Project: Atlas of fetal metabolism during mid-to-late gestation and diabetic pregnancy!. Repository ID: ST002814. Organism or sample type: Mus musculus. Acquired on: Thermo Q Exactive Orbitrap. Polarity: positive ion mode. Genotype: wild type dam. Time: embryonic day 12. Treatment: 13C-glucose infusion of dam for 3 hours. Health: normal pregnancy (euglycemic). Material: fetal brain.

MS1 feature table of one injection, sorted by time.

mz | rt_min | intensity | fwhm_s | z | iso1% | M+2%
262.143 | 12.88 | 1.1e4 | 160 | - | - | -
145.097 | 12.88 | 1.0e4 | 117 | - | - | -
315.148 | 12.88 | 6.0e3 | 31 | - | - | -
175.108 | 12.94 | 8.1e4 | 34 | - | - | -
175.152 | 12.94 | 5.0e4 | 20 | - | - | -
175.134 | 12.94 | 4.6e4 | 37 | - | - | -
130.097 | 12.94 | 2.8e4 | 31 | - | - | -
257.152 | 12.94 | 2.2e4 | 27 | - | - | -
157.169 | 12.94 | 1.9e4 | 84 | - | - | -
391.051 | 12.94 | 1.6e4 | 27 | - | - | -
157.108 | 12.94 | 1.4e4 | 34 | - | - | -
178.986 | 12.94 | 9.5e3 | 107 | - | - | -
365.187 | 12.94 | 9.3e3 | 14 | - | - | -
180.101 | 12.94 | 8.1e3 | 126 | - | - | -
118.072 | 12.94 | 8.1e3 | 240 | - | - | -
171.088 | 12.94 | 7.5e3 | 75 | - | - | -
150.076 | 12.94 | 7.2e3 | 343 | - | - | -
169.085 | 12.94 | 6.1e3 | 34 | - | - | -
386.205 | 12.99 | 2.1e5 | 30 | 1 | 16 | -
158.092 | 12.99 | 1.6e5 | 31 | 1 | 8 | -
123.040 | 12.99 | 9.9e4 | 514 | 1 | 13 | -
219.108 | 12.99 | 5.7e4 | 27 | - | - | -
70.065 | 12.99 | 4.7e4 | 34 | - | - | -
349.229 | 12.99 | 4.1e4 | 17 | - | - | -
178.128 | 12.99 | 3.1e4 | 31 | - | - | -
371.211 | 12.99 | 2.9e4 | 17 | - | - | -
213.074 | 12.99 | 2.7e4 | 24 | - | - | -
295.077 | 12.99 | 2.3e4 | 27 | - | - | -
253.095 | 12.99 | 1.9e4 | 31 | - | - | -
235.056 | 12.99 | 1.6e4 | 24 | - | - | -
317.058 | 12.99 | 1.4e4 | 27 | - | - | -
179.090 | 12.99 | 1.4e4 | 24 | - | - | -
408.187 | 12.99 | 1.2e4 | 17 | - | - | -
313.074 | 12.99 | 9.6e3 | 17 | - | - | -
99.055 | 12.99 | 8.7e3 | 188 | - | - | -
190.957 | 12.99 | 8.0e3 | 125 | - | - | -
164.008 | 12.99 | 7.4e3 | 34 | - | - | -
213.064 | 12.99 | 7.3e3 | 27 | - | - | -
271.226 | 12.99 | 7.1e3 | 58 | - | - | -
175.090 | 13.05 | 1.8e5 | 325 | 1 | 11 | -
175.125 | 13.05 | 1.5e5 | 24 | - | - | -
219.082 | 13.05 | 1.1e5 | 27 | 1 | 7 | -
212.126 | 13.05 | 8.4e4 | 60 | - | - | -
238.114 | 13.05 | 4.8e4 | 27 | - | - | -
175.103 | 13.05 | 4.6e4 | 31 | - | - | -
254.091 | 13.05 | 2.8e4 | 27 | - | - | -
259.074 | 13.05 | 1.7e4 | 23 | - | - | -
73.064 | 13.05 | 1.1e4 | 51 | - | - | -
87.079 | 13.05 | 1.1e4 | 24 | - | - | -
188.175 | 13.05 | 1.0e4 | 60 | - | - | -
235.097 | 13.05 | 9.4e3 | 17 | - | - | -
354.034 | 13.05 | 8.7e3 | 76 | - | - | -
188.091 | 13.05 | 7.7e3 | 240 | - | - | -
185.117 | 13.05 | 7.4e3 | 418 | - | - | -
187.107 | 13.05 | 7.2e3 | 250 | - | - | -
370.232 | 13.05 | 7.0e3 | 235 | - | - | -
215.076 | 13.05 | 6.6e3 | 299 | - | - | -
430.169 | 13.05 | 6.6e3 | 13 | - | - | -
406.221 | 13.05 | 6.2e3 | 27 | - | - | -
175.181 | 13.11 | 1.6e5 | 27 | - | - | -
175.101 | 13.11 | 4.5e4 | 27 | - | - | -
175.098 | 13.11 | 3.6e4 | 27 | - | - | -
255.097 | 13.11 | 3.4e4 | 38 | - | - | -
237.080 | 13.11 | 2.8e4 | 34 | - | - | -
391.959 | 13.11 | 1.5e4 | 82 | - | - | -
206.102 | 13.11 | 1.1e4 | 78 | - | - | -
200.164 | 13.11 | 1.1e4 | 98 | - | - | -
274.273 | 13.11 | 6.7e3 | 20 | - | - | -
421.320 | 13.11 | 6.1e3 | 100 | - | - | -
175.052 | 13.16 | 1.5e4 | 20 | - | - | -
195.064 | 13.16 | 9.7e3 | 215 | - | - | -
186.112 | 13.16 | 9.6e3 | 329 | - | - | -
213.123 | 13.16 | 8.2e3 | 17 | - | - | -
217.179 | 13.16 | 7.7e3 | 366 | - | - | -
268.190 | 13.16 | 5.1e3 | 125 | - | - | -
137.071 | 13.22 | 1.5e5 | 31 | 1 | 7 | -
180.904 | 13.22 | 6.9e3 | 140 | - | - | -
284.294 | 13.22 | 6.8e3 | 309 | - | - | -
384.219 | 13.22 | 6.5e3 | 58 | - | - | -
394.188 | 13.22 | 5.4e3 | 55 | - | - | -
415.210 | 13.22 | 5.4e3 | 129 | - | - | -
331.172 | 13.22 | 5.3e3 | 27 | - | - | -
156.138 | 13.22 | 5.1e3 | 34 | - | - | -
212.014 | 13.28 | 7.7e4 | 27 | 1 | 8 | -
137.983 | 13.28 | 3.5e4 | 350 | - | - | -
163.032 | 13.28 | 2.0e4 | 303 | - | - | -
201.972 | 13.28 | 1.2e4 | 205 | - | - | -
242.999 | 13.28 | 1.1e4 | 160 | - | - | -
280.983 | 13.28 | 1.1e4 | 292 | - | - | -
118.052 | 13.28 | 9.9e3 | 174 | - | - | -
318.937 | 13.28 | 9.4e3 | 181 | - | - | -
226.107 | 13.28 | 8.1e3 | 68 | - | - | -
158.921 | 13.28 | 7.6e3 | 199 | - | - | -
171.054 | 13.28 | 6.8e3 | 20 | - | - | -
321.912 | 13.28 | 5.9e3 | 27 | - | - | -
249.195 | 13.28 | 5.8e3 | 154 | - | - | -
220.177 | 13.28 | 5.0e3 | 76 | - | - | -
161.092 | 13.28 | 4.6e3 | 27 | - | - | -
164.066 | 13.33 | 1.7e5 | 435 | 1 | 6 | 14
203.006 | 13.33 | 2.5e4 | 202 | - | - | -
165.067 | 13.33 | 2.0e4 | 435 | - | - | -
275.090 | 13.33 | 1.8e4 | 271 | - | - | -
313.982 | 13.33 | 1.3e4 | 89 | - | - | -
322.909 | 13.33 | 1.3e4 | 97 | - | - | -
621.442 | 13.33 | 8.3e3 | 34 | - | - | -
202.107 | 13.33 | 8.2e3 | 329 | - | - | -
332.053 | 13.33 | 7.9e3 | 80 | - | - | -
253.179 | 13.33 | 7.5e3 | 336 | - | - | -
151.086 | 13.33 | 6.7e3 | 312 | - | - | -
187.096 | 13.33 | 6.6e3 | 319 | - | - | -
82.014 | 13.33 | 6.6e3 | 264 | - | - | -
183.097 | 13.33 | 6.3e3 | 47 | - | - | -
140.021 | 13.33 | 5.7e3 | 275 | - | - | -
214.180 | 13.33 | 5.4e3 | 143 | - | - | -
172.169 | 13.33 | 4.7e3 | 133 | - | - | -
212.174 | 13.39 | 6.1e4 | 17 | - | - | -
212.010 | 13.39 | 4.7e4 | 27 | - | - | -
220.924 | 13.39 | 1.8e4 | 174 | - | - | -
400.886 | 13.39 | 1.3e4 | 75 | - | - | -
171.172 | 13.39 | 8.0e3 | 44 | - | - | -
201.159 | 13.39 | 6.6e3 | 309 | - | - | -
225.122 | 13.39 | 6.1e3 | 292 | - | - | -
473.100 | 13.45 | 2.4e4 | 20 | - | - | -
252.162 | 13.45 | 1.3e4 | 27 | - | - | -
396.914 | 13.45 | 1.1e4 | 132 | - | - | -
96.957 | 13.45 | 1.1e4 | 347 | - | - | -
244.932 | 13.45 | 8.7e3 | 146 | - | - | -
447.345 | 13.45 | 6.5e3 | 319 | - | - | -
330.201 | 13.45 | 5.9e3 | 278 | - | - | -
309.164 | 13.45 | 5.5e3 | 119 | - | - | -
382.199 | 13.45 | 4.4e3 | 101 | - | - | -
451.118 | 13.50 | 5.0e4 | 17 | 1 | 23 | -
189.164 | 13.50 | 3.0e4 | 27 | - | - | -
189.106 | 13.50 | 2.9e4 | 31 | - | - | -
274.056 | 13.50 | 1.6e4 | 285 | - | - | -
217.949 | 13.50 | 1.3e4 | 209 | - | - | -
215.015 | 13.50 | 1.2e4 | 135 | - | - | -
193.001 | 13.50 | 7.3e3 | 185 | - | - | -
239.931 | 13.50 | 7.0e3 | 279 | - | - | -
198.943 | 13.50 | 6.6e3 | 140 | - | - | -
186.911 | 13.50 | 6.1e3 | 59 | - | - | -
210.060 | 13.50 | 5.9e3 | 59 | - | - | -
161.128 | 13.50 | 5.3e3 | 28 | - | - | -
179.010 | 13.50 | 5.2e3 | 34 | - | - | -
190.131 | 13.56 | 6.0e4 | 27 | - | - | -
142.948 | 13.56 | 5.5e4 | 306 | - | - | -
144.113 | 13.56 | 3.8e4 | 24 | - | - | -
122.006 | 13.56 | 3.6e4 | 350 | - | - | -
211.116 | 13.56 | 3.2e4 | 27 | - | - | -
212.053 | 13.56 | 2.0e4 | 94 | - | - | -
400.222 | 13.56 | 1.7e4 | 24 | - | - | -
291.067 | 13.56 | 1.2e4 | 278 | - | - | -
218.984 | 13.56 | 1.2e4 | 222 | - | - | -
233.098 | 13.56 | 9.3e3 | 20 | - | - | -
252.129 | 13.56 | 7.7e3 | 20 | - | - | -
233.124 | 13.56 | 6.9e3 | 14 | - | - | -
153.127 | 13.56 | 6.0e3 | 147 | - | - | -
454.868 | 13.56 | 5.7e3 | 38 | - | - | -
242.906 | 13.56 | 5.1e3 | 55 | - | - | -
171.120 | 13.56 | 4.8e3 | 119 | - | - | -
182.117 | 13.56 | 4.6e3 | 77 | - | - | -
177.148 | 13.56 | 4.4e3 | 51 | - | - | -
212.177 | 13.62 | 6.7e4 | 58 | - | - | -
189.203 | 13.62 | 4.2e4 | 24 | - | - | -
189.160 | 13.62 | 2.3e4 | 34 | - | - | -
189.141 | 13.62 | 1.8e4 | 31 | - | - | -
189.062 | 13.62 | 1.7e4 | 34 | - | - | -
172.108 | 13.62 | 8.2e3 | 30 | - | - | -
200.128 | 13.62 | 7.1e3 | 309 | - | - | -
177.054 | 13.62 | 6.5e3 | 282 | - | - | -
183.101 | 13.62 | 5.8e3 | 292 | - | - | -
137.980 | 13.62 | 5.4e3 | 185 | - | - | -
154.086 | 13.62 | 4.6e3 | 20 | - | - | -
354.283 | 13.62 | 4.5e3 | 38 | - | - | -
212.139 | 13.67 | 1.2e4 | 27 | - | - | -
104.099 | 13.67 | 7.5e3 | 91 | - | - | -
216.123 | 13.67 | 5.2e3 | 119 | - | - | -
113.071 | 13.67 | 5.1e3 | 275 | - | - | -
189.148 | 13.73 | 1.1e4 | 63 | - | - | -
169.085 | 13.73 | 4.9e3 | 268 | - | - | -
223.954 | 13.78 | 1.2e4 | 226 | - | - | -
262.887 | 13.85 | 7.6e4 | 28 | - | - | -
325.895 | 13.85 | 9.4e3 | 32 | - | - | -
300.843 | 13.85 | 8.4e3 | 21 | - | - | -
473.974 | 13.85 | 6.2e3 | 14 | - | - | -
320.927 | 13.85 | 5.8e3 | 25 | - | - | -
210.185 | 13.85 | 4.7e3 | 46 | - | - | -
288.252 | 13.85 | 4.4e3 | 39 | - | - | -
274.958 | 13.91 | 8.1e4 | 28 | - | - | -
279.914 | 13.91 | 4.1e4 | 32 | - | - | -
284.869 | 13.91 | 4.0e4 | 28 | - | - | -
306.851 | 13.91 | 1.2e4 | 28 | - | - | -
469.019 | 13.91 | 7.3e3 | 18 | - | - | -
360.905 | 13.91 | 7.0e3 | 18 | - | - | -
366.909 | 13.91 | 6.5e3 | 18 | - | - | -
495.847 | 13.91 | 6.3e3 | 14 | - | - | -
344.927 | 13.91 | 6.0e3 | 14 | - | - | -
136.075 | 13.91 | 4.8e3 | 154 | - | - | -
239.148 | 13.91 | 4.3e3 | 49 | - | - | -
278.861 | 13.96 | 6.4e3 | 18 | - | - | -
123.007 | 13.96 | 5.0e3 | 248 | - | - | -
245.149 | 13.96 | 4.6e3 | 85 | - | - | -
268.103 | 13.96 | 4.3e3 | 35 | - | - | -
213.064 | 14.02 | 5.5e3 | 53 | - | - | -
104.074 | 14.02 | 4.8e3 | 38 | - | - | -
274.930 | 14.02 | 4.6e3 | 25 | - | - | -
272.257 | 14.02 | 4.3e3 | 67 | - | - | -
213.123 | 14.02 | 4.3e3 | 116 | - | - | -
223.986 | 14.02 | 4.0e3 | 18 | - | - | -
118.100 | 14.08 | 7.7e3 | 194 | - | - | -
270.180 | 14.08 | 6.7e3 | 233 | - | - | -
142.051 | 14.08 | 5.1e3 | 106 | - | - | -
154.086 | 14.08 | 4.2e3 | 42 | - | - | -
171.137 | 14.14 | 1.1e4 | 63 | - | - | -
104.082 | 14.14 | 7.2e3 | 250 | - | - | -
271.226 | 14.14 | 4.9e3 | 99 | - | - | -
213.132 | 14.14 | 4.0e3 | 35 | - | - | -
92.071 | 14.20 | 6.5e3 | 272 | - | - | -
278.210 | 14.20 | 4.2e3 | 39 | - | - | -
337.898 | 14.26 | 1.4e5 | 25 | - | - | -
354.924 | 14.26 | 1.0e5 | 25 | - | - | -
342.853 | 14.26 | 3.5e4 | 25 | - | - | -
359.880 | 14.26 | 3.3e4 | 28 | - | - | -
364.835 | 14.26 | 2.9e4 | 25 | - | - | -
400.895 | 14.26 | 1.1e4 | 21 | - | - | -
386.817 | 14.26 | 9.3e3 | 25 | - | - | -
342.201 | 14.26 | 7.5e3 | 147 | - | - | -
405.849 | 14.26 | 7.5e3 | 21 | - | - | -
142.122 | 14.26 | 4.7e3 | 35 | - | - | -
128.082 | 14.26 | 4.5e3 | 78 | - | - | -
316.160 | 14.26 | 4.4e3 | 35 | - | - | -
104.067 | 14.26 | 4.4e3 | 78 | - | - | -
416.871 | 14.32 | 4.9e3 | 14 | - | - | -
212.059 | 14.37 | 6.3e4 | 18 | - | - | -
212.126 | 14.37 | 5.4e4 | 25 | - | - | -
277.094 | 14.37 | 1.0e4 | 237 | - | - | -
171.088 | 14.37 | 7.2e3 | 161 | - | - | -
709.933 | 14.37 | 5.4e3 | 18 | - | - | -
220.132 | 14.37 | 5.1e3 | 140 | - | - | -
118.090 | 14.37 | 4.7e3 | 14 | - | - | -
212.175 | 14.43 | 5.0e4 | 35 | - | - | -
171.171 | 14.43 | 5.9e3 | 25 | - | - | -
286.200 | 14.43 | 5.0e3 | 32 | - | - | -
167.047 | 14.43 | 4.0e3 | 28 | - | - | -
274.175 | 14.50 | 6.1e3 | 178 | - | - | -
138.066 | 14.50 | 4.3e3 | 60 | - | - | -
187.944 | 14.55 | 4.3e3 | 28 | - | - | -
179.010 | 14.61 | 5.0e3 | 99 | - | - | -
211.169 | 14.61 | 4.4e3 | 18 | - | - | -
279.092 | 14.61 | 3.5e3 | 29 | - | - | -
394.188 | 14.67 | 5.3e3 | 29 | - | - | -
262.123 | 14.67 | 4.8e3 | 95 | - | - | -
186.911 | 14.67 | 4.8e3 | 53 | - | - | -
218.935 | 14.67 | 4.5e3 | 42 | - | - | -
354.283 | 14.67 | 4.4e3 | 49 | - | - | -
203.052 | 14.67 | 4.3e3 | 46 | - | - | -
434.890 | 14.79 | 2.0e4 | 28 | - | - | -
497.886 | 14.79 | 8.2e3 | 25 | - | - | -
206.139 | 14.79 | 3.5e3 | 25 | - | - | -
212.178 | 14.85 | 4.8e4 | 28 | - | - | -
261.120 | 14.85 | 3.8e4 | 316 | - | - | -
417.864 | 14.85 | 9.1e3 | 21 | - | - | -
194.098 | 14.85 | 5.8e3 | 99 | - | - | -
205.118 | 14.85 | 4.8e3 | 28 | - | - | -
104.074 | 14.85 | 4.1e3 | 67 | - | - | -
288.195 | 14.85 | 4.0e3 | 49 | - | - | -
419.914 | 14.91 | 4.0e3 | 28 | - | - | -
257.099 | 14.91 | 3.6e3 | 32 | - | - | -
104.099 | 14.96 | 7.3e3 | 191 | - | - | -
143.070 | 14.96 | 5.3e3 | 118 | - | - | -
174.148 | 14.96 | 5.0e3 | 77 | - | - | -
384.220 | 14.96 | 4.9e3 | 35 | - | - | -
91.054 | 14.96 | 3.8e3 | 42 | - | - | -
306.180 | 15.02 | 4.2e3 | 64 | - | - | -
212.071 | 15.08 | 1.7e4 | 31 | - | - | -
212.050 | 15.08 | 1.4e4 | 60 | - | - | -
154.086 | 15.08 | 4.6e3 | 87 | - | - | -
172.110 | 15.08 | 4.5e3 | 35 | - | - | -
427.931 | 15.08 | 4.3e3 | 25 | - | - | -
212.129 | 15.14 | 5.1e4 | 35 | 1 | 8 | -
140.959 | 15.14 | 5.7e3 | 175 | - | - | -
379.898 | 15.14 | 4.3e3 | 67 | - | - | -
135.080 | 15.20 | 4.4e3 | 25 | - | - | -
193.094 | 15.26 | 5.8e4 | 265 | - | - | -
212.063 | 15.26 | 4.9e4 | 35 | - | - | -
290.034 | 15.26 | 9.7e3 | 295 | - | - | -
226.107 | 15.26 | 5.2e3 | 203 | - | - | -
331.001 | 15.26 | 4.4e3 | 35 | - | - | -
161.092 | 15.26 | 4.3e3 | 63 | - | - | -
112.076 | 15.26 | 4.1e3 | 21 | - | - | -
156.138 | 15.26 | 4.1e3 | 120 | - | - | -
304.936 | 15.26 | 4.0e3 | 32 | - | - | -
141.050 | 15.32 | 4.0e4 | 439 | - | - | -
209.068 | 15.32 | 3.4e4 | 244 | - | - | -
432.885 | 15.32 | 1.0e4 | 274 | - | - | -
150.026 | 15.32 | 4.4e3 | 21 | - | - | -
212.061 | 15.38 | 5.7e4 | 81 | 1 | 8 | -
156.990 | 15.38 | 4.7e3 | 45 | - | - | -
355.944 | 15.38 | 4.6e3 | 94 | - | - | -
198.007 | 15.38 | 3.8e3 | 38 | - | - | -
198.016 | 15.38 | 3.5e3 | 28 | - | - | -
218.935 | 15.49 | 4.3e3 | 21 | - | - | -
258.205 | 15.49 | 4.1e3 | 31 | - | - | -
299.955 | 15.49 | 3.6e3 | 66 | - | - | -
313.932 | 15.49 | 3.5e3 | 25 | - | - | -
212.173 | 15.55 | 3.6e4 | 18 | - | - | -
245.149 | 15.55 | 3.9e3 | 35 | - | - | -
197.008 | 15.61 | 9.2e3 | 261 | - | - | -
171.053 | 15.61 | 5.5e3 | 116 | - | - | -
169.047 | 15.61 | 5.3e3 | 209 | - | - | -
213.016 | 15.61 | 4.5e3 | 18 | - | - | -
332.052 | 15.61 | 3.9e3 | 35 | - | - | -
212.136 | 15.67 | 1.7e4 | 102 | - | - | -
195.974 | 15.67 | 4.4e3 | 55 | - | - | -
227.138 | 15.67 | 4.3e3 | 52 | - | - | -
239.963 | 15.72 | 8.0e3 | 268 | - | - | -
202.917 | 15.72 | 5.1e3 | 151 | - | - | -
384.219 | 15.72 | 4.8e3 | 49 | - | - | -
212.177 | 15.78 | 6.6e4 | 59 | - | - | -
212.056 | 15.84 | 2.5e4 | 21 | - | - | -
157.028 | 15.84 | 1.1e4 | 336 | - | - | -
171.172 | 15.84 | 5.9e3 | 125 | - | - | -
260.997 | 15.84 | 4.9e3 | 150 | - | - | -
240.997 | 15.84 | 4.0e3 | 32 | - | - | -
452.879 | 15.89 | 1.2e4 | 213 | - | - | -
294.024 | 15.89 | 1.1e4 | 189 | - | - | -
352.970 | 15.89 | 7.6e3 | 192 | - | - | -
220.177 | 15.89 | 4.7e3 | 111 | - | - | -
180.903 | 15.89 | 4.7e3 | 28 | - | - | -
187.944 | 15.89 | 4.1e3 | 49 | - | - | -
288.252 | 15.89 | 4.1e3 | 28 | - | - | -
256.982 | 15.96 | 8.6e3 | 220 | - | - | -
453.901 | 15.96 | 8.0e3 | 171 | - | - | -
112.076 | 15.96 | 5.6e3 | 55 | - | - | -
118.082 | 15.96 | 4.4e3 | 161 | - | - | -
212.128 | 16.02 | 6.1e4 | 76 | - | - | -
118.100 | 16.02 | 8.0e3 | 65 | - | - | -
251.054 | 16.02 | 5.4e3 | 216 | - | - | -
167.046 | 16.02 | 5.4e3 | 45 | - | - | -
172.169 | 16.02 | 4.3e3 | 31 | - | - | -
351.936 | 16.07 | 3.8e4 | 202 | 1 | 15 | -
269.003 | 16.07 | 1.7e4 | 153 | - | - | -
300.922 | 16.07 | 1.4e4 | 206 | - | - | -
221.016 | 16.07 | 1.3e4 | 295 | - | - | -
257.966 | 16.07 | 9.5e3 | 192 | - | - | -
311.944 | 16.07 | 8.6e3 | 188 | - | - | -
454.868 | 16.07 | 8.2e3 | 195 | - | - | -
275.977 | 16.07 | 7.4e3 | 195 | - | - | -
331.943 | 16.07 | 6.2e3 | 185 | - | - | -
325.959 | 16.07 | 6.1e3 | 136 | - | - | -
124.004 | 16.07 | 6.0e3 | 220 | - | - | -
183.097 | 16.07 | 4.7e3 | 142 | - | - | -
200.201 | 16.07 | 4.4e3 | 101 | - | - | -
427.930 | 16.07 | 4.3e3 | 31 | - | - | -
390.876 | 16.07 | 4.0e3 | 59 | - | - | -
212.052 | 16.13 | 1.5e4 | 24 | - | - | -
337.939 | 16.13 | 6.1e3 | 135 | - | - | -
379.898 | 16.13 | 5.2e3 | 69 | - | - | -
120.102 | 16.13 | 4.9e3 | 125 | - | - | -
312.999 | 16.19 | 5.2e3 | 175 | - | - | -
226.179 | 16.19 | 4.5e3 | 185 | - | - | -
334.960 | 16.19 | 4.4e3 | 90 | - | - | -
375.924 | 16.19 | 3.9e3 | 31 | - | - | -
212.010 | 16.24 | 4.2e4 | 17 | - | - | -
212.125 | 16.24 | 3.4e4 | 13 | - | - | -
251.977 | 16.24 | 2.2e4 | 224 | - | - | -
277.956 | 16.24 | 1.2e4 | 196 | - | - | -
240.047 | 16.24 | 9.1e3 | 265 | - | - | -
437.923 | 16.24 | 8.1e3 | 192 | - | - | -
245.019 | 16.24 | 5.6e3 | 128 | - | - | -
304.936 | 16.24 | 4.5e3 | 59 | - | - | -
212.131 | 16.30 | 3.6e4 | 27 | - | - | -
346.981 | 16.30 | 3.5e4 | 200 | - | - | -
250.993 | 16.30 | 3.2e4 | 209 | - | - | -
212.081 | 16.30 | 2.1e4 | 237 | - | - | -
370.981 | 16.30 | 1.6e4 | 237 | - | - | -
216.047 | 16.30 | 1.1e4 | 188 | - | - | -
250.179 | 16.30 | 5.3e3 | 108 | - | - | -
179.010 | 16.30 | 5.0e3 | 111 | - | - | -
541.041 | 16.30 | 4.8e3 | 139 | - | - | -
177.148 | 16.30 | 4.5e3 | 91 | - | - | -
201.123 | 16.30 | 4.4e3 | 73 | - | - | -
421.320 | 16.30 | 3.9e3 | 38 | - | - | -
198.943 | 16.30 | 3.9e3 | 34 | - | - | -
76.040 | 16.30 | 3.8e3 | 55 | - | - | -
153.957 | 16.30 | 3.4e3 | 17 | - | - | -
174.000 | 16.35 | 1.9e4 | 202 | - | - | -
247.982 | 16.35 | 8.8e3 | 227 | - | - | -
223.979 | 16.35 | 5.7e3 | 188 | - | - | -
155.990 | 16.35 | 5.6e3 | 174 | - | - | -
172.109 | 16.35 | 3.8e3 | 31 | - | - | -
352.920 | 16.41 | 4.3e3 | 48 | - | - | -
268.103 | 16.47 | 4.5e3 | 79 | - | - | -
91.054 | 16.47 | 3.6e3 | 48 | - | - | -
212.058 | 16.53 | 5.3e4 | 35 | 1 | 8 | -
403.936 | 16.53 | 8.2e3 | 192 | - | - | -
258.119 | 16.53 | 7.7e3 | 55 | - | - | -
216.123 | 16.53 | 4.8e3 | 80 | - | - | -
373.944 | 16.59 | 1.5e4 | 207 | - | - | -
171.137 | 16.59 | 9.7e3 | 72 | - | - | -
